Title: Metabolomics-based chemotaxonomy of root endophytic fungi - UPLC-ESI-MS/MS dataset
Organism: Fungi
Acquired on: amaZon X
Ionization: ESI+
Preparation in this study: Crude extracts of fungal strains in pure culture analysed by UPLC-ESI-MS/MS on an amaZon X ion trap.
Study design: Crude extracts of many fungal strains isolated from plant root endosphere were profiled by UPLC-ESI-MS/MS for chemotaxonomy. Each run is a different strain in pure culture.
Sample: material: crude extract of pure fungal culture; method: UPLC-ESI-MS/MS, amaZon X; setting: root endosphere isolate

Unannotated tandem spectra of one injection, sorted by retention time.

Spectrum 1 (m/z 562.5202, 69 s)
# Product m/z  abundance
310.141  2
332.054  2
368.075  5
375.990  3
391.033  2
431.928  2
447.978  3
449.053  3
503.016  3
516.034  2
527.052  9
528.057  4
539.990  2
543.069  9
544.010  100
544.977  60
545.987  18

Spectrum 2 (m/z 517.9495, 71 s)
# Product m/z  abundance
264.020  33
276.867  32
320.022  34
340.022  34
345.731  79
347.152  37
349.145  29
350.044  56
367.085  31
386.959  33
392.911  31
399.897  36
449.115  38
470.984  43
498.910  33
499.950  29
500.174  37
501.123  100

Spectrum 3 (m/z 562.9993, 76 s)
# Product m/z  abundance
309.123  12
310.109  18
336.084  7
341.960  6
344.990  7
361.835  7
428.178  6
445.897  6
476.915  6
500.108  7
504.090  8
517.975  9
518.916  9
526.984  14
544.012  100
544.966  80
546.005  20
547.109  12

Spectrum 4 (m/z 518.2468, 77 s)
# Product m/z  abundance
262.960  40
322.928  39
343.681  54
349.087  96
349.959  40
374.156  69
386.025  42
390.085  41
444.236  51
454.081  58
455.178  49
477.033  67
491.209  46
496.366  48
499.002  53
500.113  64
501.068  100
501.710  51

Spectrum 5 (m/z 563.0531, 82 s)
# Product m/z  abundance
185.053  59
292.960  88
293.835  45
334.106  44
335.803  45
409.209  45
441.078  53
472.898  52
476.015  45
483.959  41
508.194  41
516.746  41
538.868  35
543.994  37
545.010  44
546.041  100
550.334  47
561.261  67

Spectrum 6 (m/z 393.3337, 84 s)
# Product m/z  abundance
209.105  14
211.165  28
212.865  12
215.056  20
251.163  33
265.184  14
267.076  17
268.178  100
269.124  19
271.146  16
278.089  17
295.148  13
297.085  15
309.188  38
374.202  16
374.834  12
375.209  12
377.155  21

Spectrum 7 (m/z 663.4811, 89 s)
# Product m/z  abundance
335.062  10
492.273  17
495.223  16
496.242  16
525.492  11
533.928  9
551.288  83
552.280  27
553.460  10
588.287  9
591.272  9
607.329  100
608.297  47
616.110  9
616.893  18
617.691  15
643.841  9
644.168  12

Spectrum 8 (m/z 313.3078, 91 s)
# Product m/z  abundance
104.990  16
123.108  22
133.114  14
136.935  71
171.145  16
198.115  22
225.928  27
239.146  100
243.772  45
255.022  20
265.991  48
268.741  50
289.115  35
291.187  34
294.210  61
295.047  59
297.079  99
303.334  33

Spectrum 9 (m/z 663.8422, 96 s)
# Product m/z  abundance
384.044  7
453.933  7
463.316  8
495.193  14
497.230  10
546.080  5
551.270  66
552.242  35
600.240  9
600.947  13
602.022  7
605.022  9
607.312  100
608.291  23
609.356  7
610.272  6
636.178  9
644.922  6

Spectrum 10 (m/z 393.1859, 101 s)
# Product m/z  abundance
124.866  10
166.053  11
225.172  12
254.085  10
267.236  38
268.156  100
269.260  25
270.073  10
290.303  15
295.178  16
331.147  12
335.292  9
336.191  15
352.169  16
358.721  10
370.428  14
375.335  9
377.183  10

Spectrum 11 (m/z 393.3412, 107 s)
# Product m/z  abundance
195.059  13
213.140  19
233.147  12
235.147  11
265.120  12
267.115  18
268.145  100
269.202  100
296.303  12
297.187  12
309.053  18
335.148  12
336.318  18
367.086  11
370.234  11
371.437  9
373.755  23
374.107  12

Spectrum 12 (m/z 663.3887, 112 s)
# Product m/z  abundance
453.169  8
471.804  7
495.336  15
496.061  8
551.195  56
552.221  14
553.330  10
555.960  9
562.022  6
607.264  100
607.441  35
608.326  26
608.928  7
609.284  8
617.977  16
645.210  7
645.702  11
646.244  10
